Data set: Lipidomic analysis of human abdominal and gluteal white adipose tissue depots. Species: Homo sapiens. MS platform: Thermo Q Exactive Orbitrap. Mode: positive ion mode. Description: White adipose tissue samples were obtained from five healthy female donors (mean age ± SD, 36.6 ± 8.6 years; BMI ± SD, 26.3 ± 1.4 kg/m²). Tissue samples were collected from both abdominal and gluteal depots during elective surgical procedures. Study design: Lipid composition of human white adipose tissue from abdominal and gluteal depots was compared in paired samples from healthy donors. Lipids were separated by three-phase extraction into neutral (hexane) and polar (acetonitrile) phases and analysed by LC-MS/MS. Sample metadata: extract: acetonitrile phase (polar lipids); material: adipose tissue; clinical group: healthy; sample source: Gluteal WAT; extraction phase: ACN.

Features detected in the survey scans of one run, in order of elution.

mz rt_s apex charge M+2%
877.805 541 5.6e4 - -
417.378 541 5.6e4 - -
412.854 541 5.4e4 - -
349.060 541 5.2e4 - -
507.139 541 4.8e4 - -
738.545 544 1.4e5 1 -
688.527 544 1.4e5 - -
385.155 544 6.1e4 - -
692.524 546 5.9e5 1 -
336.129 546 9.0e4 - -
304.155 546 8.2e4 - -
782.494 546 7.6e4 - -
270.280 546 6.5e4 - -
301.142 549 5.9e5 - -
774.528 549 1.9e5 - -
721.586 549 1.1e5 - -
790.538 549 8.9e4 - -
389.589 549 6.5e4 - -
764.525 552 2.3e5 1 -
566.890 552 2.0e5 - -
634.877 552 1.3e5 - -
372.137 552 1.1e5 - -
629.556 552 9.3e4 - -
702.865 552 8.2e4 - -
337.274 552 7.6e4 - -
738.509 554 4.1e5 - -
425.216 554 1.7e5 - -
888.765 554 7.4e4 - -
880.592 557 4.8e5 1 -
858.527 557 3.9e5 1 -
714.544 560 5.0e5 1 -
715.576 560 3.2e5 1 -
719.571 560 1.4e5 - -
642.532 560 8.4e4 - -
551.504 560 6.7e4 - -
854.569 562 6.0e5 1 -
999.517 562 5.9e5 1 -
740.523 562 4.7e5 1 -
1024.679 562 3.7e5 - -
794.570 562 3.6e5 1 -
266.173 562 3.1e5 - -
1067.504 562 3.1e5 - -
610.578 562 2.9e5 - -
1016.506 562 2.4e5 - -
580.578 562 2.3e5 - -
449.360 562 2.2e5 - -
950.802 562 1.7e5 - -
331.003 562 1.5e5 - -
659.288 562 1.3e5 - -
858.602 562 1.3e5 - -
273.262 562 1.2e5 - -
257.100 562 9.3e4 - -
698.594 562 8.5e4 - -
376.270 562 8.4e4 - -
670.563 562 7.8e4 - -
259.191 562 7.8e4 - -
726.625 562 7.2e4 - -
296.231 562 7.0e4 - -
383.316 565 3.8e5 - -
640.588 565 3.1e5 1 -
760.202 565 2.1e5 - -
761.203 565 1.6e5 - -
559.434 565 1.3e5 - -
762.201 565 1.3e5 - -
371.327 565 1.2e5 - -
291.254 565 1.2e5 - -
291.196 565 9.7e4 - -
341.233 565 8.7e4 - -
674.413 565 8.6e4 - -
940.692 565 8.3e4 - -
683.603 565 8.0e4 - -
377.327 565 7.8e4 - -
878.816 565 7.2e4 - -
655.572 565 7.0e4 - -
261.093 565 6.9e4 - -
836.733 565 6.6e4 - -
271.190 565 6.2e4 - -
592.458 568 5.0e5 - -
558.473 568 4.6e5 1 -
585.356 568 3.0e5 - -
433.368 568 2.2e5 - -
415.357 568 1.4e5 - -
328.082 568 9.8e4 - -
613.561 568 8.7e4 - -
314.278 568 7.2e4 - -
251.001 568 6.5e4 - -
587.545 568 5.6e4 - -
806.493 571 4.7e5 1 -
577.520 571 2.5e5 1 -
270.978 571 7.8e4 - -
838.749 571 7.2e4 - -
330.337 571 7.0e4 - -
315.253 571 6.4e4 - -
786.543 573 5.1e5 1 -
743.578 573 4.9e5 - -
716.558 573 3.6e5 1 -
590.599 573 2.9e5 - -
966.707 573 9.1e4 - -
856.508 576 3.5e5 1 -
394.302 576 9.8e4 - -
445.368 579 1.2e5 - -
675.415 582 9.1e4 - -
285.243 582 8.5e4 - -
898.554 584 5.4e5 1 -
846.542 584 4.6e5 1 -
702.539 584 2.5e5 - -
370.296 584 1.1e5 - -
253.180 584 9.3e4 - -
992.721 584 8.1e4 - -
889.529 587 5.9e5 1 -
805.053 587 5.8e5 - -
769.053 587 4.5e5 - -
854.489 587 4.4e5 1 -
603.535 587 4.0e5 - -
729.055 587 3.7e5 - -
812.493 587 2.8e5 - -
929.518 587 2.6e5 - -
739.597 587 2.4e5 - -
863.512 587 2.1e5 - -
828.615 587 1.9e5 - -
312.254 587 1.4e5 - -
500.395 587 1.3e5 - -
698.594 587 1.2e5 - -
778.572 590 6.0e5 1 -
732.641 590 4.6e5 - -
340.358 590 1.6e5 - -
263.237 590 1.6e5 - -
389.255 590 1.4e5 - -
268.199 590 9.0e4 - -
744.494 592 5.7e5 1 -
861.533 592 4.8e5 - -
510.489 592 4.2e5 - -
774.541 592 2.6e5 1 -
277.129 592 1.5e5 - -
642.532 592 1.1e5 - -
769.593 595 5.7e5 - -
856.582 595 3.0e5 - -
806.061 598 6.1e5 - -
891.547 598 5.1e5 1 -
518.493 598 3.8e5 - -
750.536 598 2.8e5 - -
942.544 598 2.7e5 - -
376.306 598 1.7e5 - -
658.510 598 1.2e5 - -
807.067 600 6.0e5 - -
757.054 600 3.2e5 - -
615.957 600 1.5e5 - -
864.518 603 6.1e5 - -
1159.333 603 5.9e5 2 -
784.487 603 4.5e5 - -
815.043 603 3.8e5 - -
1172.340 603 3.6e5 2 -
878.521 603 3.4e5 - -
742.063 603 2.9e5 - -
984.513 603 2.9e5 - -
881.503 603 1.9e5 - -
344.228 603 1.8e5 - -
852.020 603 1.8e5 - -
726.530 603 1.8e5 - -
922.479 603 1.6e5 - -
362.290 603 1.5e5 - -
285.207 603 1.5e5 - -
571.461 603 1.4e5 - -
663.453 603 1.3e5 - -
388.255 603 9.4e4 - -
780.492 605 6.0e5 - -
900.505 605 3.4e5 1 -
758.419 605 3.4e5 - -
789.040 605 2.8e5 - -
923.489 605 1.7e5 - -
288.254 605 1.6e5 - -
956.760 605 1.4e5 - -
330.264 605 1.3e5 - -
674.412 605 1.1e5 - -
341.232 605 9.8e4 - -
776.543 608 4.5e5 1 -
858.522 608 2.4e5 - -
798.589 611 3.2e5 - -
757.596 611 2.0e5 - -
544.422 611 1.2e5 - -
377.327 611 8.8e4 - -
497.456 611 8.1e4 - -
736.532 613 2.2e5 - -
519.440 613 1.6e5 - -
537.356 613 1.1e5 - -
385.210 613 1.1e5 - -
469.329 616 1.4e5 - -
565.387 616 1.2e5 - -
454.293 616 1.0e5 - -
613.559 616 8.6e4 - -
686.514 619 3.8e5 - -
906.608 619 3.5e5 - -
900.567 619 1.8e5 - -
392.265 619 1.4e5 - -
363.228 619 1.0e5 - -
778.074 622 5.6e5 2 -
882.559 622 3.5e5 - -
760.488 622 3.0e5 - -
531.487 622 2.7e5 - -
822.599 622 2.6e5 - -
780.091 622 2.3e5 - -
796.080 622 1.8e5 - -
804.590 622 1.8e5 - -
767.082 622 1.7e5 - -
955.759 622 1.5e5 - -
267.172 622 1.2e5 - -
531.442 622 9.3e4 - -
433.332 622 8.9e4 - -
782.078 624 5.7e5 1 -
860.571 624 5.3e5 1 -
776.099 624 4.8e5 - -
968.723 624 4.0e5 1 32
911.571 624 3.7e5 - -
798.065 624 2.9e5 2 -
751.604 624 2.5e5 - -
924.531 624 2.4e5 - -
873.531 624 2.0e5 - -
518.406 624 1.2e5 - -
754.559 624 1.2e5 - -
992.723 624 1.1e5 - -
610.541 624 8.7e4 - -
766.502 627 6.2e5 1 -
766.516 627 3.7e5 - -
862.556 627 2.4e5 1 -
277.216 627 1.2e5 - -
716.495 627 1.2e5 - -
818.568 630 4.8e5 1 -
942.707 630 2.2e5 1 -
637.467 630 2.0e5 - -
802.560 630 1.7e5 - -
340.358 630 1.3e5 - -
714.470 630 1.2e5 - -
518.457 632 5.6e5 1 -
369.352 632 5.1e5 - -
473.400 632 4.9e5 - -
430.914 632 4.2e5 - -
994.738 632 3.9e5 1 -
365.278 632 2.3e5 - -
493.351 632 1.9e5 - -
834.220 632 1.8e5 1 -
522.385 632 1.6e5 - -
823.602 632 1.5e5 - -
294.939 632 1.5e5 - -
451.231 632 1.5e5 - -
566.889 632 1.4e5 - -
488.873 632 1.3e5 - -
379.917 632 1.2e5 - -
313.366 632 1.1e5 - -
483.342 632 1.0e5 - -
551.504 632 8.1e4 - -
780.632 635 6.1e5 1 -
546.487 635 3.8e5 - -
524.505 635 3.4e5 - -
739.574 635 3.1e5 - -
420.885 635 2.2e5 - -
498.902 635 2.2e5 - -
838.558 635 2.1e5 1 -
358.201 635 1.7e5 - -
447.905 635 1.6e5 - -
300.896 635 1.5e5 - -
352.898 635 1.5e5 - -
642.532 635 1.5e5 - -
352.246 635 1.4e5 - -
291.253 635 1.3e5 - -
368.883 635 1.2e5 - -
439.383 635 1.0e5 - -
884.575 638 1.7e5 - -
372.320 638 1.3e5 - -
415.273 638 1.1e5 - -
469.393 638 1.1e5 - -
858.560 640 5.9e5 1 -
768.664 640 3.1e5 1 -
862.491 640 2.6e5 - -
850.537 640 1.6e5 - -
822.514 640 1.6e5 - -
502.374 640 1.5e5 - -
615.456 640 1.3e5 - -
417.302 640 1.2e5 - -
638.610 643 4.1e5 - -
765.059 643 3.8e5 - -
561.450 643 3.4e5 - -
773.056 643 2.2e5 - -
714.538 643 2.1e5 - -
900.531 643 2.1e5 1 -
770.073 643 1.8e5 - -
371.327 643 1.4e5 - -
571.462 643 1.4e5 - -
600.521 646 5.8e5 1 -
731.494 646 5.4e5 1 -
741.561 646 4.9e5 - -
607.393 646 4.6e5 - -
743.634 646 3.8e5 - -
593.419 646 3.8e5 1 -
583.512 646 3.6e5 - -
904.466 646 3.1e5 - -
502.294 646 2.9e5 - -
853.468 646 1.7e5 - -
613.559 646 1.2e5 - -
722.530 648 6.1e5 - -
802.573 648 5.6e5 1 -
605.551 648 5.3e5 1 -
721.508 648 4.6e5 - -
856.507 648 4.2e5 1 -
668.619 648 3.1e5 1 -
753.424 648 1.9e5 - -
608.611 648 1.7e5 - -
383.316 648 1.7e5 - -
511.473 648 1.3e5 - -
826.450 648 1.3e5 - -
892.794 648 1.2e5 - -
285.243 648 1.1e5 - -
355.070 651 2.1e5 - -
870.754 651 1.4e5 - -
562.453 651 1.3e5 - -
547.473 653 2.1e5 - -
806.606 653 1.8e5 - -
924.495 653 1.7e5 - -
582.511 656 2.5e5 - -
533.455 656 1.8e5 - -
420.886 656 1.8e5 - -
392.265 656 1.3e5 - -
537.356 656 1.3e5 - -
613.481 659 5.8e5 - -
587.465 659 4.9e5 1 -
614.484 659 3.8e5 - -
608.525 659 3.5e5 - -
838.494 659 2.2e5 - -
416.374 659 1.6e5 - -
838.626 662 5.8e5 - -
834.559 662 5.2e5 1 -
725.559 662 3.8e5 - -
880.466 662 2.5e5 - -
859.603 662 2.1e5 - -
465.362 662 1.3e5 - -
291.253 662 1.1e5 - -
893.563 664 5.0e5 1 -
790.612 664 3.7e5 - -
787.070 664 3.4e5 1 -
878.580 664 3.2e5 - -
730.539 664 3.2e5 - -
731.543 664 2.4e5 - -
800.078 664 1.8e5 - -
363.228 664 1.1e5 - -
373.295 664 9.5e4 - -
775.072 667 5.0e5 - -
786.541 667 4.5e5 - -
848.771 667 1.4e5 - -
761.496 670 5.6e5 - -
550.218 670 3.9e5 - -
817.063 670 3.3e5 - -
598.504 670 1.9e5 - -
824.619 670 1.5e5 - -
896.770 670 1.2e5 - -
820.582 672 4.3e5 - -
782.493 672 3.8e5 - -
783.636 672 3.2e5 - -
986.528 672 3.2e5 - -
634.542 672 3.0e5 - -
880.537 672 2.9e5 - -
908.516 672 2.7e5 - -
773.080 672 2.6e5 - -
902.517 672 2.4e5 - -
935.530 672 1.5e5 - -
858.599 675 4.8e5 - -
759.074 675 3.1e5 - -
917.561 675 3.0e5 - -
890.540 675 1.6e5 - -
822.091 675 1.4e5 - -
593.443 675 1.3e5 - -
299.110 675 1.1e5 - -
996.753 678 6.1e5 1 25
774.540 678 4.5e5 - -
795.068 678 2.5e5 - -
833.086 678 2.1e5 - -
892.533 678 2.0e5 - -
920.769 678 9.8e4 - -
770.510 680 5.4e5 - -
729.557 680 2.5e5 - -
655.337 680 1.4e5 - -
639.497 683 1.9e5 - -
736.529 686 2.9e5 - -
608.525 686 1.5e5 - -
787.665 688 5.9e5 - -
809.650 688 4.8e5 - -
762.502 688 4.1e5 1 -
821.086 688 2.8e5 2 -
781.086 688 2.5e5 - -
804.583 688 2.5e5 1 -
1020.750 688 1.7e5 - -
577.519 688 1.4e5 - -
934.526 688 1.3e5 - -
688.527 691 3.3e5 1 -
706.573 691 3.3e5 1 -
550.630 691 3.2e5 1 -
787.702 691 2.8e5 - -
1012.542 691 2.6e5 - -
906.552 691 2.2e5 - -
928.533 691 2.0e5 - -
831.632 691 1.4e5 - -
461.328 691 1.1e5 - -
